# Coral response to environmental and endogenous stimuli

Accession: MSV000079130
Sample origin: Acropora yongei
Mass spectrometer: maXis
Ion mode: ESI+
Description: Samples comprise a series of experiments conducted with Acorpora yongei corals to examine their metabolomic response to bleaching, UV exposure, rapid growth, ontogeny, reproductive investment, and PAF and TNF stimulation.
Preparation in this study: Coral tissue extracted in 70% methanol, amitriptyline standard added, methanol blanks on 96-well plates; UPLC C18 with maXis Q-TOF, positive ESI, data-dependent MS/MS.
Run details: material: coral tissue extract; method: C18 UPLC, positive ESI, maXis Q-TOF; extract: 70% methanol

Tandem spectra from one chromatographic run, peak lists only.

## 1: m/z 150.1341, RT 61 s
91.0508 16
93.0672 7
106.0656 23
115.0558 9
116.9290 12
119.0715 14
120.0901 12
120.1620 15
131.0783 15
134.0970 50
134.9411 4
135.1038 100
136.1078 28
146.9747 9
148.1109 9

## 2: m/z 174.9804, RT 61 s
98.9379 13
107.9783 31
108.9629 24
113.9612 20
115.9670 57
116.9270 18
120.9404 7
121.9444 26
122.9529 29
123.0988 10
124.9739 25
134.9423 42
138.9528 100
139.9494 37
140.9604 68
150.9521 37
156.9647 65
157.9551 17
158.9691 84

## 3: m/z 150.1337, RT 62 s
91.0547 14
116.9314 10
117.0692 11
120.0807 18
133.0889 10
134.0956 63
134.9377 10
134.9621 8
135.1031 100
136.1066 19

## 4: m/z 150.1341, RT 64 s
103.0521 8
115.0582 9
116.9359 7
118.0620 10
120.0825 23
122.0986 8
124.0925 6
134.0963 91
135.1045 100
136.1058 32

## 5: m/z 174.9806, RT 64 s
107.9600 25
107.9786 32
116.9273 29
116.9832 21
120.9381 28
120.9555 24
122.9477 63
124.9731 31
125.9707 28
133.9814 33
136.9412 32
138.9509 100
139.9483 23
139.9766 36
140.9609 99
142.9882 35
149.9651 26
152.9532 38
156.9613 66
157.9605 30
158.9696 78
168.9690 24

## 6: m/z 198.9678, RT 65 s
96.9350 14
116.9298 28
120.9418 13
121.0605 13
122.9496 35
134.9450 12
135.9441 12
138.9540 24
139.9458 14
140.9411 14
140.9599 42
141.9683 12
153.9242 12
156.9648 47
158.9691 19
160.9609 13
168.9222 15
168.9636 13
170.9718 14
174.9734 100
175.9781 14
176.9790 19

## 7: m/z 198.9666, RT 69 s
97.9901 22
116.9486 19
118.9458 19
120.9530 19
122.9489 29
128.9498 17
134.9158 18
136.9764 17
138.9519 87
139.9531 20
150.9538 16
152.9521 19
156.9624 72
157.9553 15
158.9702 100
159.9853 22
163.9695 17
172.9998 22
174.9720 82
175.9757 32
176.9800 32
194.9082 21

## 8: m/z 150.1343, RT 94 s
105.0698 16
107.0710 14
119.9484 16
120.0792 13
122.0931 18
134.0963 98
134.9458 23
135.1042 100
135.1285 15
136.1076 59
138.9492 14

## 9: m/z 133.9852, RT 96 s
88.9531 21
89.9489 14
97.9559 43
105.0698 23
106.9608 23
107.9597 20
115.0537 16
115.9691 12
116.9313 100
120.0835 18
121.0888 12
124.9472 10

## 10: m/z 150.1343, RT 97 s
93.0575 7
94.0643 10
104.0035 8
107.0744 8
109.0584 6
115.0494 14
120.0788 35
124.0101 7
127.0022 11
134.0962 30
134.9392 7
135.1042 100
136.1114 7
137.9352 4
138.0965 7

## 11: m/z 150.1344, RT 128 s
106.0635 6
107.0723 6
113.9590 6
116.9312 5
117.0696 8
118.0811 8
120.0800 7
123.0920 8
134.0964 35
134.9410 5
135.1038 100
136.1060 14
142.9848 8

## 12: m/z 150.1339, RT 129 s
91.0537 7
100.9534 7
106.0654 6
107.0721 8
110.9768 6
116.9301 10
118.0660 9
121.0823 10
134.0973 43
134.9435 7
135.1039 100
135.8790 5
136.1118 13
139.9315 7
144.0817 5

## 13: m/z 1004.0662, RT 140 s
135.0036 19
547.7296 9
645.0013 12
710.7363 19
715.7430 15
841.0676 18
918.6717 7
921.9984 10
922.5544 6
943.9915 100
944.1689 5
944.9926 9
945.9956 5
946.0533 11
984.9983 8

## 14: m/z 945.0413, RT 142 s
197.9032 34
373.6884 58
477.9174 81
704.2874 100
756.7625 60
852.9572 49
921.9908 100
926.5407 62

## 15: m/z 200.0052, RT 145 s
96.9543 15
101.9474 34
109.9746 23
113.9652 18
116.9275 25
120.9594 17
122.9481 100
134.9398 22
138.9537 32
139.9477 20
140.9555 87
152.9525 27
153.9509 13
156.9609 14
158.9692 43
174.9723 44
175.0075 16
176.9787 44
177.0195 13
177.9760 31
184.9684 19
194.9937 26

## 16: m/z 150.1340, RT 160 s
104.0057 8
107.0704 7
116.9302 13
120.0808 25
121.8325 5
122.0952 8
124.0125 9
134.0958 53
135.1040 100
136.1086 23
148.1072 8

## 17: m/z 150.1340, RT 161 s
91.0546 6
104.9475 4
108.0777 5
116.9293 10
120.0814 17
122.0962 5
132.0852 5
134.0955 56
134.9462 6
135.1032 100
135.9395 5
136.1094 10
136.9717 5
138.9352 8

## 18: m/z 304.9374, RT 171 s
98.9737 36
109.1002 50
141.0191 41
156.9588 51
203.9121 38
212.2370 40
218.9373 41
225.0694 34
226.9094 45
227.8937 38
230.9322 48
232.8749 34
232.9235 43
239.9371 43
244.9223 50
251.0468 36
262.9271 43
263.9033 100
265.1067 44
267.9008 34
267.9236 41
288.9071 36

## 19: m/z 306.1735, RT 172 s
134.9410 61
139.0736 90
159.9726 66
166.9312 64
170.9692 55
175.0238 53
203.9433 59
216.9393 52
221.9215 67
246.0579 65
251.0845 48
253.1417 46
255.9167 49
257.9552 69
261.9649 50
262.8625 67
262.9270 55
263.9057 100
266.9324 48
269.1040 60
291.1337 62
301.0819 49

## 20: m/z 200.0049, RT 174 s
101.9517 16
114.9214 20
120.9524 16
122.9492 22
125.8922 16
125.9995 18
131.9730 28
138.9620 15
140.9588 100
141.9540 16
147.0182 18
150.0013 19
152.9502 18
156.9626 61
158.9661 90
165.9246 17
168.9660 16
174.9780 30
176.9775 44
187.9173 20
194.8996 17
197.9343 17

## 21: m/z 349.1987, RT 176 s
124.0612 90
140.0681 78
153.0266 64
176.9563 91
180.0647 80
191.0540 55
199.9413 86
209.9495 96
212.9157 75
217.8723 87
247.9156 75
248.9005 61
251.8891 80
266.1833 81
269.9106 100
272.8746 75
309.2096 74
311.0672 78
311.1971 46
317.8466 70
339.8954 78
340.9125 70

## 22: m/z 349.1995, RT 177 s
117.0712 69
177.9850 65
182.9067 60
211.0641 60
217.0300 44
223.9538 100
247.8780 54
247.9187 64
248.0159 49
260.9266 82
263.1205 60
269.0679 58
273.0621 63
285.9241 65
291.1538 43
300.8953 76
305.1571 64
315.0039 96
320.8840 51
324.9000 44
324.9323 64
330.8786 55

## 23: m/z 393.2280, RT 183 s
135.0428 54
163.9897 52
169.0126 59
179.9126 51
203.0800 52
219.0931 62
223.0821 58
260.9041 74
268.8362 71
272.8944 65
282.9269 100
283.9354 55
292.8781 98
299.8536 52
304.9445 61
314.8838 52
320.8376 59
321.3687 79
330.8858 71
332.0997 63
355.8746 52
374.9056 59

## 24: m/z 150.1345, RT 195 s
91.0527 7
92.0505 5
105.0311 5
105.0549 5
107.0719 5
115.9606 5
116.9378 5
117.0691 4
118.0682 6
118.9435 5
120.0799 14
122.0921 8
133.0934 5
133.9419 5
134.0960 37
134.9463 6
135.0105 6
135.1038 100
136.1068 29

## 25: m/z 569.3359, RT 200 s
155.0818 53
204.9362 54
219.1314 83
220.0929 54
235.9889 100
239.0899 83
240.1127 58
285.0801 75
303.0395 65
309.1257 63
325.1655 61
342.8739 54
372.3436 67
375.9738 72
397.1802 51
408.8703 56
409.9536 71
418.8095 60
432.8131 96
471.1118 57
512.2629 63
531.2001 64

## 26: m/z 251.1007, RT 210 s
97.9878 23
98.9753 19
99.9857 34
108.9958 16
117.9987 16
121.0097 18
151.0019 18
152.9401 22
157.0356 22
164.9182 20
174.9285 19
182.0405 20
189.0151 24
199.9408 18
201.9381 23
203.0540 17
203.9142 24
206.9320 23
211.9782 17
213.9619 25
226.9505 21
234.9414 100

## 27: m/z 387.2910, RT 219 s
177.0753 18
178.1199 42
196.1322 23
205.1293 100
206.1317 16
207.9528 21
209.0803 23
210.0907 20
215.8937 20
221.0474 22
247.0995 22
265.0022 20
275.1277 17
281.8029 19
286.9141 20
291.0348 23
311.1477 19
318.8859 18
323.8925 20
331.3889 23
341.2373 18
352.8638 18

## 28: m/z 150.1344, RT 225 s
108.0879 4
116.9313 5
118.0746 4
120.0790 24
134.0956 55
135.1040 100
136.1063 15

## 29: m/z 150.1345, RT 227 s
106.0001 5
106.0654 5
107.0724 7
117.0734 4
120.0806 24
134.0957 50
134.1475 4
134.9481 4
135.1035 100
136.1063 14

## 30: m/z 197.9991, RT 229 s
101.9477 13
112.0319 16
120.9520 22
122.9503 22
134.9442 13
135.9394 16
138.9513 43
139.1088 18
139.9498 23
140.9606 29
142.9541 15
156.9638 100
157.9647 15
158.9704 38
162.0028 18
165.9734 20
168.9661 13
172.9683 15
174.9732 30
176.9816 28
186.9354 14
192.9790 14
